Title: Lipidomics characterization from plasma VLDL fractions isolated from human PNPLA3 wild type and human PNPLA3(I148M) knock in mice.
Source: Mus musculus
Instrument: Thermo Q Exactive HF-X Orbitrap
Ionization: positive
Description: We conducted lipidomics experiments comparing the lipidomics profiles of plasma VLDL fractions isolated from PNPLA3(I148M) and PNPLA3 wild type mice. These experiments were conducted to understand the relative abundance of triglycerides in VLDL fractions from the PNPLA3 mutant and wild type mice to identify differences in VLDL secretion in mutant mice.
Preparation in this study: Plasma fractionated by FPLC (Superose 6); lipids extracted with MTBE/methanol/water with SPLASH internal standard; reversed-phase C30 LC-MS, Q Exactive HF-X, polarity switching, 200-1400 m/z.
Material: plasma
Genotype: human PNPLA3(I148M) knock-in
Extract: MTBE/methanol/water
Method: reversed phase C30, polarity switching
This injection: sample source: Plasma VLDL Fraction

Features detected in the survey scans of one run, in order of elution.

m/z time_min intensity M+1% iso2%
220.206 1.44 9.5e4 - -
227.010 1.44 8.9e4 - -
265.166 1.44 8.6e4 - -
211.144 1.44 8.5e4 - -
279.181 1.44 8.4e4 - -
651.221 1.45 1.5e5 - -
401.374 1.45 9.2e4 - -
387.193 1.47 1.1e5 - -
298.238 1.47 1.1e5 - -
339.178 1.48 1.5e5 - -
263.200 1.48 1.3e5 - -
334.222 1.48 1.2e5 - -
324.274 1.49 1.0e5 - -
301.285 1.49 8.6e4 - -
307.248 1.51 1.3e5 - -
243.084 1.51 8.7e4 - -
214.253 1.53 1.3e5 - -
250.159 1.53 1.1e5 - -
285.185 1.53 9.1e4 - -
271.169 1.56 1.4e5 - -
250.216 1.56 9.4e4 - -
270.243 1.59 9.1e4 - -
298.274 1.60 1.4e5 - -
337.235 1.60 1.3e5 - -
209.190 1.60 1.2e5 - -
258.222 1.62 1.2e5 - -
316.285 1.62 1.1e5 - -
289.237 1.65 3.0e5 - -
304.300 1.65 2.6e5 25 -
307.226 1.65 9.2e4 - -
353.193 1.66 1.2e5 - -
264.175 1.68 3.2e5 - -
348.238 1.68 2.2e5 - -
265.178 1.68 1.1e5 - -
329.209 1.68 1.1e5 - -
289.216 1.68 9.1e4 - -
257.099 1.70 1.1e5 - -
287.200 1.70 1.0e5 - -
473.432 1.70 8.8e4 - -
359.363 1.72 1.1e5 - -
